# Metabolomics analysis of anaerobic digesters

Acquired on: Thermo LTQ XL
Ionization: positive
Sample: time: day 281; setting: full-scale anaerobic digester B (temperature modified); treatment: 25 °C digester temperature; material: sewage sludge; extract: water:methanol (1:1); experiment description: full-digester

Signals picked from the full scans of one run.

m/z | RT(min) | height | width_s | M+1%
104.990 | 11.07 | 4.5e5 | 13 | -
62.060 | 11.07 | 3.0e4 | 20 | -
186.977 | 11.07 | 2.6e4 | 37 | -
414.077 | 11.07 | 1.4e4 | 5 | -
106.996 | 11.09 | 5.4e4 | 16 | -
292.959 | 11.10 | 6.2e4 | 43 | -
413.085 | 11.10 | 3.0e4 | 8 | -
82.945 | 11.12 | 4.1e4 | 9 | -
268.098 | 11.12 | 3.2e4 | 26 | -
187.003 | 11.13 | 4.4e4 | 22 | -
594.204 | 11.13 | 4.0e4 | 13 | -
452.635 | 11.13 | 2.9e4 | 20 | -
121.974 | 11.15 | 2.9e4 | 24 | -
595.199 | 11.15 | 2.8e4 | 10 | -
331.081 | 11.16 | 4.6e4 | 12 | -
508.990 | 11.16 | 2.8e4 | 36 | -
483.623 | 11.16 | 1.8e4 | 21 | -
101.071 | 11.16 | 1.2e4 | 6 | -
59.060 | 11.17 | 3.4e5 | 11 | -
104.961 | 11.17 | 7.5e4 | 22 | -
287.117 | 11.17 | 6.5e4 | 6 | -
310.100 | 11.17 | 2.0e4 | 13 | -
80.948 | 11.19 | 1.6e5 | 31 | -
597.173 | 11.19 | 2.4e4 | 27 | -
612.984 | 11.19 | 2.1e4 | 31 | -
180.987 | 11.19 | 2.0e4 | 8 | -
106.996 | 11.20 | 4.3e4 | 9 | -
490.963 | 11.20 | 2.3e4 | 17 | -
308.087 | 11.20 | 1.7e4 | 7 | -
412.081 | 11.22 | 2.0e5 | 79 | -
246.951 | 11.22 | 4.1e4 | 19 | -
374.963 | 11.22 | 4.0e4 | 25 | -
120.101 | 11.22 | 2.2e4 | 14 | -
187.007 | 11.22 | 2.1e4 | 12 | -
226.988 | 11.23 | 7.9e4 | 43 | -
287.116 | 11.23 | 6.7e4 | 6 | 20
375.251 | 11.23 | 2.8e4 | 9 | -
523.304 | 11.23 | 9.7e3 | 7 | -
128.953 | 11.25 | 7.0e4 | 24 | -
162.951 | 11.25 | 5.8e4 | 53 | -
450.649 | 11.25 | 4.5e4 | 6 | -
240.110 | 11.25 | 1.6e4 | 17 | -
344.167 | 11.25 | 1.3e4 | 6 | -
524.624 | 11.25 | 1.2e4 | 10 | -
187.006 | 11.26 | 2.0e4 | 12 | -
242.962 | 11.26 | 1.0e4 | 8 | -
615.185 | 11.28 | 2.5e4 | 20 | -
186.992 | 11.29 | 1.0e5 | 17 | -
268.992 | 11.29 | 5.2e4 | 17 | -
122.964 | 11.29 | 4.3e4 | 8 | -
308.088 | 11.29 | 2.1e4 | 5 | -
198.185 | 11.30 | 1.8e4 | 17 | -
60.044 | 11.32 | 3.2e5 | 32 | -
576.087 | 11.32 | 3.7e4 | 50 | -
82.945 | 11.32 | 3.2e4 | 13 | -
188.001 | 11.32 | 1.4e4 | 6 | -
88.075 | 11.33 | 4.9e4 | 24 | -
353.006 | 11.35 | 1.2e4 | 4 | -
344.985 | 11.36 | 7.0e4 | 52 | -
161.092 | 11.36 | 2.5e4 | 16 | -
658.088 | 11.36 | 2.1e4 | 10 | -
254.983 | 11.36 | 1.4e4 | 17 | -
120.003 | 11.36 | 1.1e4 | 6 | -
204.141 | 11.38 | 1.4e4 | 10 | -
64.022 | 11.38 | 1.3e4 | 6 | -
392.096 | 11.38 | 1.3e4 | 11 | -
61.310 | 11.39 | 1.5e4 | 11 | -
368.974 | 11.39 | 1.4e4 | 6 | -
194.647 | 11.39 | 1.4e4 | 20 | -
59.060 | 11.41 | 4.2e5 | 12 | -
448.979 | 11.41 | 6.6e4 | 37 | -
268.981 | 11.41 | 2.6e4 | 6 | -
367.979 | 11.41 | 2.0e4 | 10 | -
173.787 | 11.41 | 2.0e4 | 54 | -
101.071 | 11.41 | 1.5e4 | 5 | -
120.065 | 11.41 | 1.4e4 | 10 | -
106.971 | 11.42 | 3.1e4 | 16 | -
326.958 | 11.45 | 2.4e4 | 9 | -
320.094 | 11.45 | 2.1e4 | 39 | -
60.044 | 11.46 | 4.1e5 | 12 | -
104.977 | 11.46 | 3.9e4 | 23 | -
105.007 | 11.46 | 3.9e4 | 11 | -
65.013 | 11.46 | 2.7e4 | 11 | -
247.129 | 11.46 | 1.9e4 | 10 | -
158.996 | 11.46 | 1.8e4 | 11 | -
308.088 | 11.46 | 1.6e4 | 7 | -
122.964 | 11.48 | 8.2e4 | 17 | -
286.970 | 11.48 | 3.9e4 | 28 | -
186.983 | 11.48 | 1.8e4 | 15 | -
279.159 | 11.48 | 1.3e4 | 12 | -
180.987 | 11.49 | 6.0e4 | 8 | -
81.988 | 11.51 | 4.7e4 | 15 | -
165.109 | 11.51 | 2.4e4 | 16 | -
286.121 | 11.51 | 1.6e4 | 8 | -
82.026 | 11.52 | 5.3e4 | 13 | -
96.921 | 11.52 | 4.4e4 | 9 | -
104.961 | 11.52 | 3.3e4 | 31 | -
204.967 | 11.54 | 4.5e4 | 42 | -
471.613 | 11.54 | 1.8e4 | 22 | -
186.958 | 11.54 | 1.6e4 | 20 | -
187.032 | 11.54 | 1.4e4 | 20 | -
366.976 | 11.55 | 1.6e5 | 55 | -
268.097 | 11.55 | 4.1e4 | 6 | 27
240.109 | 11.55 | 1.0e4 | 7 | -
187.003 | 11.57 | 2.0e4 | 12 | -
65.012 | 11.57 | 1.8e4 | 11 | -
464.952 | 11.57 | 1.5e4 | 31 | -
414.076 | 11.57 | 1.2e4 | 3 | -
463.625 | 11.58 | 2.6e4 | 6 | -
530.981 | 11.60 | 3.2e4 | 29 | -
198.085 | 11.60 | 2.5e4 | 11 | -
186.987 | 11.60 | 2.0e4 | 13 | -
164.948 | 11.60 | 1.6e4 | 11 | -
331.081 | 11.61 | 4.0e4 | 11 | -
162.950 | 11.61 | 3.1e4 | 28 | -
176.103 | 11.61 | 3.0e4 | 24 | -
268.992 | 11.61 | 2.0e4 | 12 | -
296.009 | 11.61 | 1.8e4 | 10 | -
64.016 | 11.63 | 5.7e4 | 6 | -
121.974 | 11.64 | 2.7e4 | 23 | -
136.940 | 11.65 | 2.5e5 | 9 | -
148.060 | 11.65 | 1.3e5 | 13 | -
192.024 | 11.65 | 4.0e4 | 11 | -
214.006 | 11.65 | 2.3e4 | 15 | -
262.925 | 11.65 | 1.9e4 | 25 | -
326.068 | 11.67 | 5.3e4 | 11 | -
615.184 | 11.67 | 2.3e4 | 17 | -
595.198 | 11.67 | 2.3e4 | 26 | -
413.085 | 11.67 | 2.1e4 | 24 | -
93.808 | 11.67 | 9.2e3 | 5 | -
74.096 | 11.68 | 3.2e4 | 30 | -
216.063 | 11.68 | 2.2e4 | 12 | -
375.250 | 11.68 | 1.2e4 | 11 | -
382.949 | 11.70 | 3.3e4 | 18 | -
238.045 | 11.70 | 2.1e4 | 11 | -
391.103 | 11.70 | 1.8e4 | 29 | -
342.931 | 11.70 | 1.8e4 | 17 | -
442.961 | 11.70 | 1.7e4 | 20 | -
524.624 | 11.70 | 1.1e4 | 5 | -
332.074 | 11.71 | 3.3e4 | 32 | -
308.933 | 11.71 | 2.2e4 | 25 | -
207.998 | 11.71 | 1.4e4 | 11 | -
60.044 | 11.73 | 4.1e5 | 10 | -
104.108 | 11.73 | 4.7e4 | 12 | -
260.928 | 11.73 | 3.5e4 | 33 | -
510.057 | 11.73 | 3.2e4 | 7 | -
308.089 | 11.73 | 3.1e4 | 8 | -
194.645 | 11.73 | 1.2e4 | 40 | -
308.103 | 11.74 | 3.2e4 | 19 | -
308.087 | 11.74 | 3.0e4 | 20 | -
98.919 | 11.76 | 1.9e4 | 26 | -
392.096 | 11.76 | 1.7e4 | 22 | -
414.077 | 11.77 | 1.6e4 | 10 | -
371.079 | 11.77 | 1.6e4 | 7 | -
367.979 | 11.77 | 1.2e4 | 9 | -
180.987 | 11.79 | 6.6e4 | 13 | -
428.055 | 11.79 | 4.8e4 | 26 | -
360.958 | 11.79 | 3.4e4 | 77 | -
203.972 | 11.79 | 3.2e4 | 9 | -
178.125 | 11.79 | 2.9e4 | 11 | -
242.962 | 11.79 | 1.9e4 | 32 | -
78.955 | 11.79 | 1.6e4 | 10 | -
453.081 | 11.79 | 1.5e4 | 11 | -
88.075 | 11.80 | 5.6e4 | 26 | -
80.948 | 11.82 | 7.2e4 | 8 | -
136.940 | 11.83 | 4.5e5 | 12 | -
285.975 | 11.83 | 3.3e4 | 32 | -
186.991 | 11.83 | 2.3e4 | 9 | -
222.005 | 11.83 | 2.0e4 | 11 | -
451.150 | 11.83 | 1.8e4 | 25 | -
362.026 | 11.83 | 1.4e4 | 25 | -
309.099 | 11.84 | 2.2e5 | 96 | -
346.052 | 11.84 | 1.2e5 | 33 | -
122.964 | 11.84 | 9.5e4 | 46 | -
300.946 | 11.84 | 7.8e4 | 37 | -
96.922 | 11.84 | 5.8e4 | 10 | -
609.175 | 11.84 | 5.1e4 | 35 | -
594.204 | 11.84 | 4.0e4 | 16 | -
74.096 | 11.84 | 3.6e4 | 16 | -
331.081 | 11.84 | 3.1e4 | 32 | -
508.332 | 11.84 | 1.0e4 | 4 | -
218.943 | 11.86 | 1.3e5 | 63 | 6
348.049 | 11.86 | 1.4e4 | 9 | -
217.062 | 11.87 | 1.1e5 | 12 | -
239.044 | 11.87 | 3.2e4 | 13 | -
233.036 | 11.87 | 2.8e4 | 18 | -
64.018 | 11.87 | 1.8e4 | 12 | -
464.625 | 11.87 | 1.1e4 | 7 | -
593.201 | 11.89 | 1.2e5 | 80 | -
212.106 | 11.89 | 3.3e4 | 11 | -
286.119 | 11.89 | 3.3e4 | 16 | -
156.042 | 11.89 | 2.9e4 | 14 | -
308.089 | 11.89 | 2.8e4 | 11 | -
375.250 | 11.89 | 1.3e4 | 8 | -
187.003 | 11.89 | 1.3e4 | 9 | -
308.110 | 11.89 | 1.2e4 | 8 | -
114.091 | 11.89 | 9.3e3 | 7 | -
195.079 | 11.90 | 1.9e5 | 15 | -
326.067 | 11.90 | 7.7e4 | 18 | -
406.073 | 11.90 | 6.7e4 | 45 | -
